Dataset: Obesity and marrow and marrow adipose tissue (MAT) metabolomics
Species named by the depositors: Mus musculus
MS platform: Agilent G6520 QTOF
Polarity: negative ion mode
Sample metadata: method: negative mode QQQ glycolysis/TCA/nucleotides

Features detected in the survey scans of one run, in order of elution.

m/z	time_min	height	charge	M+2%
518.254	1.90	1.4e3	-	-
841.412	1.90	1.3e3	-	-
809.405	1.90	1.3e3	-	-
712.347	1.90	1.2e3	-	-
744.360	1.90	1.2e3	-	-
512.239	1.90	1.2e3	-	-
935.452	1.90	1.1e3	-	-
704.344	1.90	1.1e3	-	-
885.444	1.90	1.1e3	-	-
726.364	1.90	1.0e3	-	-
897.430	1.90	1.0e3	-	-
846.419	1.90	1.0e3	-	-
193.086	1.90	9.7e2	-	-
466.228	1.90	9.6e2	-	-
720.352	1.90	9.5e2	-	-
395.272	1.90	9.4e2	-	-
329.159	1.91	2.1e3	-	-
616.284	1.91	2.0e3	-	-
660.310	1.91	1.9e3	-	-
169.088	1.91	1.9e3	-	-
598.290	1.91	1.7e3	-	-
692.325	1.91	1.6e3	-	-
129.057	1.91	1.6e3	-	-
125.098	1.91	1.5e3	-	-
582.294	1.91	1.5e3	-	-
825.408	1.91	1.3e3	-	-
319.172	1.91	1.3e3	-	-
281.251	1.91	1.3e3	-	-
592.304	1.91	1.2e3	-	-
281.138	1.91	1.1e3	-	-
374.190	1.91	1.1e3	-	-
109.065	1.91	1.1e3	-	-
742.356	1.91	1.1e3	-	-
548.275	1.91	1.1e3	-	-
708.348	1.91	1.0e3	-	-
844.421	1.91	8.1e2	-	-
397.169	1.93	2.1e3	-	-
325.168	1.93	2.0e3	-	-
225.115	1.93	1.8e3	-	-
502.231	1.93	1.8e3	-	-
